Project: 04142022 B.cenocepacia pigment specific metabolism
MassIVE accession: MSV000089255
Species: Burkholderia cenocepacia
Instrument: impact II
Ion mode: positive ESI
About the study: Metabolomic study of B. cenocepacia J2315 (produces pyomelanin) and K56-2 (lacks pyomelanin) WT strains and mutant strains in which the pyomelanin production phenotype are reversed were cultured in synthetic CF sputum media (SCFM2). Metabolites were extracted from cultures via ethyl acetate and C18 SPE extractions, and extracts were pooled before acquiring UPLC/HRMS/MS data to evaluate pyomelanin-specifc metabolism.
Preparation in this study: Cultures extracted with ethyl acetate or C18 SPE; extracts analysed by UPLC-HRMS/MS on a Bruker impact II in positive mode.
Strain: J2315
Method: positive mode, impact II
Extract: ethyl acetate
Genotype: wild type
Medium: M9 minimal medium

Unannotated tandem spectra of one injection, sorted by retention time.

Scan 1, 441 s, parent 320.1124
320.1127 47
274.0174 100
272.0214 16
258.9942 26
238.0341 20
224.0181 12
223.0109 47
209.0359 47
203.0548 96
185.0446 73
180.0373 11
174.0567 31
156.0462 94
144.0438 26

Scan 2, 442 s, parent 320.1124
320.1125 19
302.1021 12
274.0175 60
272.0215 9
258.9943 17
238.0345 13
224.0182 8
223.0105 31
209.0354 31
203.0550 66
185.0444 39
174.0569 34
156.0461 100
144.0440 8

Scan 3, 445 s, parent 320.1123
303.0157 7
274.0174 100
272.0215 14
258.9944 18
243.9705 8
238.0343 15
224.0182 9
223.0106 33
209.0358 30
203.0553 17
185.0444 8
180.0377 7
174.0569 8
156.0462 19

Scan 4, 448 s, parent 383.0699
275.0214 4
274.0175 100
273.0168 3
272.0222 10
258.9945 19
243.9698 4
238.0340 21
225.0274 5
224.0179 7
223.0110 29
209.0362 40
194.0117 3
180.0372 7
130.0383 4

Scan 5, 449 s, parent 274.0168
274.0178 100
258.9936 35
243.9708 56
238.0340 63
224.0182 25
223.0108 81
210.0033 17
209.0357 71
194.0120 33
180.0376 18
165.0138 14
145.0612 17
131.0460 33
130.0384 25

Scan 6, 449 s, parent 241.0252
241.0256 100
226.0023 39
212.0274 20
205.0420 60
197.0030 14
195.0584 13
191.0262 38
190.0199 20
176.0442 50
162.0284 35
147.0461 17
116.9987 13
115.0197 22
112.0699 13

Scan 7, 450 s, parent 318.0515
318.0515 20
274.0178 100
272.0220 36
269.0603 14
258.9943 19
256.9966 9
254.0382 13
243.9706 9
238.0342 19
224.0192 10
223.0107 36
209.0360 39
203.0563 9
180.0374 10

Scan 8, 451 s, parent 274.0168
274.0177 100
258.9940 35
243.9708 57
238.0339 66
224.0186 26
223.0107 78
214.9709 18
210.0043 19
209.0358 62
194.0128 30
180.0379 21
145.0618 20
131.0464 30
130.0386 25

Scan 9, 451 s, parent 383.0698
275.0211 4
274.0175 100
273.0151 3
272.0221 9
258.9945 17
243.9713 3
238.0340 24
225.0256 5
224.0179 7
223.0106 26
209.0359 40
194.0117 4
180.0378 6
130.0382 3

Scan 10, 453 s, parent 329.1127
329.1126 76
312.1036 3
311.1027 39
282.1040 12
264.0941 11
255.1125 8
254.1091 96
253.1058 100
252.1023 2
235.0963 2
225.1103 4

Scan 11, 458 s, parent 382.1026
382.1039 100
349.0467 29
334.0258 11
332.1040 10
274.0176 69
272.0206 13
258.9936 13
251.0650 25
238.0345 17
223.0115 22
209.0355 31
202.0740 20
201.0661 20
187.0502 9

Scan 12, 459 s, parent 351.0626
351.0631 100
336.0401 81
335.0339 13
321.0155 5
301.0641 8

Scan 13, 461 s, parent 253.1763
253.1769 100
223.9565 7
202.9961 5

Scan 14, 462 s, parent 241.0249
241.0255 100
226.0017 51
205.0419 87
197.0038 32
191.0262 50
190.0197 29
181.9801 28
176.0437 74
162.0282 50
161.0198 27
147.0457 41
115.0192 47
102.0154 26
100.0750 35

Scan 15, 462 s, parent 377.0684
375.0844 7
360.0645 4
359.0584 25
358.0772 14
330.0604 51
329.0780 100
328.0738 13
300.0800 7
281.0687 9
280.0615 13
252.0132 39
251.0905 6
203.0217 7
105.0329 19

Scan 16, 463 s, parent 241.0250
241.0253 84
226.0021 50
205.0417 100
197.0031 25
191.0256 31
190.0191 26
181.9802 28
176.0435 76
162.0285 50
161.0190 32
147.0453 52
115.0198 40
103.0226 19
100.0750 32

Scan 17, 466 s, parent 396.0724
396.0745 5
394.0697 5
377.0616 50
348.0630 100
347.0622 4
330.0536 18
319.0648 23
316.0367 4
300.0801 13
299.0724 20
298.0643 8
271.0819 8
270.0764 4
214.0606 4

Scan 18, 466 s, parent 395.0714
395.0722 78
393.0765 5
377.0616 35
349.0653 4
348.0636 100
347.0609 6
346.0688 5
330.0535 15
319.0651 25
300.0797 12
299.0724 18
298.0646 9
271.0813 8
270.0752 5

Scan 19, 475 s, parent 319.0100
301.0000 100
285.9763 25
272.0021 54
256.9781 72
255.9715 13
243.0034 88
241.9541 30
227.9797 24
222.0016 16
214.0051 57
212.9564 32
193.0036 16
179.0297 18
164.0056 14

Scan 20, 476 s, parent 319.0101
300.9999 100
285.9757 23
272.0021 57
256.9782 77
255.9708 14
243.0034 92
241.9546 29
227.9801 27
222.0031 16
214.0053 58
212.9570 38
193.0039 18
179.0294 16
164.0062 17

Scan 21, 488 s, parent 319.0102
302.0845 6
301.0005 26
285.9774 5
274.0909 10
273.0871 100
272.0030 17
256.9785 15
244.0882 8
243.0053 17
241.9551 6
227.9799 6
214.0054 11
212.9575 7
105.0332 5

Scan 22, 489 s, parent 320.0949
320.0948 81
302.0842 7
301.0006 12
275.0826 4
274.0886 15
273.0863 100
272.0022 7
256.9796 7
244.0869 8
243.0034 10
214.0054 4
212.9558 3
211.1075 5
105.0330 6

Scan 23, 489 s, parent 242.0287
242.0290 100
240.0298 9
212.0177 10
211.9821 18
193.0374 6
192.0300 13
164.0386 9
163.0318 9
149.0156 10
147.0367 10
134.0334 7
116.0228 5
115.0478 5

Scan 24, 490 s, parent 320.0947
320.0948 90
302.0845 6
301.0002 10
275.0529 5
274.0895 13
273.0860 100
272.0002 9
256.9776 8
244.0879 9
243.0036 10
214.0047 6
105.0326 14

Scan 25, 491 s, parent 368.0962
368.0959 51
321.0898 5
271.0906 4
251.0389 100
249.0432 5
233.0280 60
204.0296 73
176.0352 10
175.0309 7
147.0369 8
145.0466 4
144.0435 30
141.0618 4
117.0572 4

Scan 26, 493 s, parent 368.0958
368.0958 55
321.0867 7
251.0384 100
250.0361 4
233.0284 57
205.0335 4
204.0295 97
203.0266 4
195.0611 4
176.0349 16
175.0316 8
147.0360 8
145.0462 5
144.0437 35

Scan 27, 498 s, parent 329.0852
311.0750 55
283.0797 9
282.0765 100
281.0720 7
252.0133 11
246.0934 37
234.0928 41
233.0854 30
232.0780 16
222.0402 8
217.0949 30
204.0298 62
188.0961 8
105.0331 41

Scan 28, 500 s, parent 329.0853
311.0746 55
283.0809 9
282.0767 100
281.0700 7
252.0136 12
246.0932 44
234.0932 34
233.0856 30
232.0770 16
222.0416 9
217.0947 35
204.0305 60
175.0324 8
105.0332 48

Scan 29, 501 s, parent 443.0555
443.0552 100
441.0606 9
396.0480 8
381.0240 8
361.0316 12
348.0632 24
347.0562 14
346.0490 18
341.0784 29
333.0416 6
319.0641 7
318.0583 8
317.0495 13
314.0960 13

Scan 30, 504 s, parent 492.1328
492.1310 77
474.1194 14
447.1199 6
446.1244 11
445.1233 100
427.1143 8
399.0454 6

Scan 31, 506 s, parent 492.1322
492.1319 74
474.1212 13
447.1215 4
446.1255 13
445.1239 100
444.1180 5
427.1127 8

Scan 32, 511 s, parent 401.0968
401.0966 7
369.0713 53
354.0501 8
339.0255 11
305.0564 19
226.0342 100
192.0299 8
190.0511 24
189.0728 10
177.0434 8
176.0349 8
161.0789 7
147.0373 7
119.0488 30

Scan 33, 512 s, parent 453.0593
453.0593 100
451.0640 7
438.0349 9
435.0514 8
420.0263 5
406.0505 42
393.0442 22
391.0285 11
384.0275 4

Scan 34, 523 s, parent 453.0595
453.0597 100
451.1629 26
438.0382 13
435.0505 11
420.0271 16
406.0512 52
395.1012 8
391.0276 28
387.1923 7
350.0592 8
331.1297 13
175.0150 33
117.0093 9
83.0482 10

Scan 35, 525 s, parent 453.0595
453.0595 100
451.1649 13
451.0623 5
438.0363 11
435.0497 13
420.0248 11
406.0516 60
405.0506 5
391.0284 33
385.0367 5
384.0286 6
362.0287 5
331.1314 6
175.0155 14

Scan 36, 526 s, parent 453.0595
453.0602 100
451.1649 7
451.0632 5
438.0373 14
435.0495 10
420.0280 15
407.0482 4
406.0516 60
405.0506 4
404.0560 4
403.0609 5
391.0289 27
362.0288 4
175.0142 7

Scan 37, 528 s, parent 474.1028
418.0389 11
365.0424 4
267.9975 13
266.9940 100
264.9984 11
251.9704 11
231.0102 33
218.0022 4
216.9939 7
215.9868 21
203.0154 38
152.0538 10

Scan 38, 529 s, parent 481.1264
481.1280 4
425.0645 10
275.0208 3
274.0175 100
273.0162 3
272.0215 10
258.9941 14
238.0342 33
225.0263 4
224.0183 5
223.0108 17
209.0358 40
208.1162 3
152.0535 7

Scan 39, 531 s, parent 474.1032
418.0410 12
267.9981 9
266.9941 100
264.9988 11
251.9697 12
231.0109 29
218.0011 5
215.9866 12
203.0158 36
152.0548 10

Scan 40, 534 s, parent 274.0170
274.0170 100
258.9937 35
243.9705 61
238.0339 64
224.0186 26
223.0107 77
210.0025 14
209.0354 72
194.0126 28
180.0379 20
165.0139 15
145.0615 20
131.0459 29
130.0382 26

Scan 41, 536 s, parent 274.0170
274.0172 100
258.9941 31
243.9708 57
238.0336 62
224.0179 28
223.0107 76
210.0023 16
209.0355 71
194.0121 31
180.0374 20
165.0136 15
145.0619 17
131.0459 30
130.0383 26

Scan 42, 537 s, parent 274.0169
274.0178 100
258.9943 34
243.9710 53
238.0340 59
224.0183 24
223.0105 72
210.0030 17
209.0360 67
194.0122 28
180.0374 20
165.0137 14
145.0618 15
131.0462 28
130.0381 21

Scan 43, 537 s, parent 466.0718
466.0723 100
464.0749 10
436.0429 10
342.0266 8
329.0233 10
328.0471 10
315.0437 28
267.0592 11
165.0389 16
147.0286 16
140.0071 32
136.0401 11
111.9924 13
86.0423 7

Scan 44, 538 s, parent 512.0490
512.0494 47
494.0381 79
462.0503 25
444.0399 60
415.0407 56
400.0180 100
398.0237 12
397.0309 11
384.9952 39
382.0077 80
366.0491 12
351.0272 12
348.0408 27
290.0427 13

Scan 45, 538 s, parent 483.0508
483.0497 13
425.0636 11
415.0422 18
402.0375 88
385.0345 10
384.0291 16
382.0081 11
350.0597 69
348.0458 9
274.0175 100
258.9956 11
238.0344 31
223.0105 16
209.0349 39

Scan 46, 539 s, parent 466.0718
466.0723 100
464.0776 10
436.0417 10
357.0457 9
329.0229 9
328.0457 11
315.0440 32
267.0593 9
219.0770 6
165.0391 15
147.0280 13
140.0072 31
136.0407 12
111.9928 9

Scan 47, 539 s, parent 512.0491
512.0493 51
494.0396 88
492.0411 10
462.0500 24
444.0406 71
415.0411 60
400.0182 100
397.0309 11
384.9954 38
382.0081 81
351.0280 13
348.0396 33
290.0422 13
242.0299 12

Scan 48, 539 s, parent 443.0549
443.0555 100
441.0603 10
425.0455 53
396.0476 10
379.0413 8
348.0638 8
347.0560 79
346.0497 13
341.0783 13
334.0489 7
332.0324 9
318.0573 30
317.0485 7
283.0813 7

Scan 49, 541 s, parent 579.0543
274.0175 100
273.0155 5
272.0220 12
258.9935 9
238.0339 26
225.0270 5
224.0192 5
223.0099 10
209.0349 28

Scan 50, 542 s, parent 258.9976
258.9981 61
257.0027 7
243.9750 100
242.9681 37
241.9794 13
228.9516 70
227.9461 6
226.9559 7
223.0147 29
208.9989 5
199.9536 8
194.0164 11
180.0001 6
165.0186 7

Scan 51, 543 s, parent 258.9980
258.9983 43
243.9749 100
242.9674 40
241.9793 11
228.9513 89
227.9454 7
226.9565 10
223.0141 21
208.9981 6
199.9530 9
194.0170 11
180.0009 9
165.0176 8
115.0189 6

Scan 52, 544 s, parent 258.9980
258.9983 50
257.0029 6
243.9748 100
242.9678 35
241.9789 12
228.9517 70
226.9560 9
223.0150 27
207.9917 6
199.9532 9
194.0165 10
180.0012 5
165.0185 5
115.0195 5

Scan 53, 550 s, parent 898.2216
513.0555 5
512.0497 83
511.0476 5
510.0530 15
494.0390 32
492.0457 6
444.0409 44
442.0431 6
415.0415 100
414.0396 5
413.0451 15
400.0179 5
397.0319 6
105.0694 6

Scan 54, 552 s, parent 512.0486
512.0490 12
494.0393 90
444.0397 64
415.0424 68
400.0184 100
398.0219 10
384.9948 41
383.0096 11
382.0080 82
366.0512 12
353.0114 8
351.0279 18
348.0420 31
290.0436 13

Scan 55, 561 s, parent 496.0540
446.0552 87
428.0443 25
399.0464 26
384.0235 90
382.0294 8
370.0488 8
355.0274 16
350.0562 34
292.0590 11
226.0342 100
190.0510 22
180.0663 8
176.0350 16
147.0362 8

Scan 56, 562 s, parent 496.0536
446.0551 82
428.0453 24
399.0470 27
384.0233 100
382.0283 8
370.0480 9
355.0250 18
350.0550 31
349.0486 9
292.0587 13
226.0340 79
190.0506 19
180.0663 7
176.0349 14

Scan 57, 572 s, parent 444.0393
444.0396 100
442.2118 6
442.0440 11
426.0323 9
397.0286 7
384.9933 9
348.0407 12
347.0335 8
339.0357 7
320.0486 11
319.0379 7
318.0342 6
313.0639 7
304.0185 8

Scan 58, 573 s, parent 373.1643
302.1851 50
293.1859 21
292.2010 65
275.1757 32
237.1122 12
218.1280 29
210.1123 9
209.1283 50
208.1435 16
126.0553 13
125.0691 11
119.0486 100

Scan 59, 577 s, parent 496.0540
446.0553 71
444.0587 7
428.0453 13
399.0470 30
384.0233 100
383.0219 6
382.0282 9
355.0267 6
350.0556 33
326.0291 5
321.0565 5
292.0583 15
226.0343 28
190.0506 6

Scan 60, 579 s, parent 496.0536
446.0553 71
445.0532 5
444.0588 6
428.0447 13
417.0569 4
399.0468 30
384.0232 100
383.0210 6
382.0273 9
355.0249 6
350.0555 32
292.0589 14
226.0340 22
190.0504 5
